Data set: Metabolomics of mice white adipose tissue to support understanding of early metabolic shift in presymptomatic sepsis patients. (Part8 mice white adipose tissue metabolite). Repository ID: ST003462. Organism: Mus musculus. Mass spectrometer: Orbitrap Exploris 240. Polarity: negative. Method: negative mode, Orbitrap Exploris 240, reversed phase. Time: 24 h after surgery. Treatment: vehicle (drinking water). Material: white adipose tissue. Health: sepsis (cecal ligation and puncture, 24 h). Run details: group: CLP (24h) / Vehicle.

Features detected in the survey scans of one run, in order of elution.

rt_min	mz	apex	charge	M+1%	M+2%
2.47	265.851	5.8e4	-	-	-
2.47	197.890	5.3e4	-	-	-
2.47	189.858	5.2e4	-	-	-
2.47	308.864	5.1e4	-	-	-
2.47	334.838	4.7e4	-	-	-
2.47	138.907	4.6e4	-	-	-
2.47	238.858	4.1e4	-	-	-
2.47	228.960	3.9e4	-	-	-
2.47	210.950	3.5e4	-	-	-
2.47	163.929	3.1e4	-	-	-
2.47	212.882	3.1e4	-	-	-
2.49	208.918	3.5e4	-	-	-
2.52	203.844	4.2e4	-	-	-
2.53	181.995	4.0e4	-	-	-
2.58	143.884	1.0e5	-	-	-
2.58	240.872	5.4e4	-	-	-
2.58	157.863	5.2e4	-	-	-
2.58	295.882	3.6e4	-	-	-
2.61	133.907	1.1e5	-	-	-
2.63	288.877	1.8e5	-	-	-
2.63	290.874	1.5e5	-	-	-
2.63	218.939	1.2e5	-	-	-
2.63	227.960	7.8e4	-	-	-
2.63	217.931	6.2e4	-	-	-
2.63	244.963	5.8e4	-	-	-
2.63	373.890	5.7e4	-	-	-
2.63	262.015	5.4e4	-	-	-
2.63	220.936	4.5e4	-	-	-
2.63	256.894	4.5e4	-	-	-
2.63	290.010	4.4e4	-	-	-
2.63	208.910	3.7e4	-	-	-
2.63	345.966	3.5e4	-	-	-
2.63	275.907	3.1e4	-	-	-
2.64	228.968	1.5e5	-	-	-
2.64	298.906	1.1e5	-	-	-
2.64	300.903	6.9e4	-	-	-
2.64	234.934	4.9e4	-	-	-
2.64	309.989	3.8e4	-	-	-
2.64	312.912	3.8e4	-	-	-
2.64	322.940	3.2e4	-	-	-
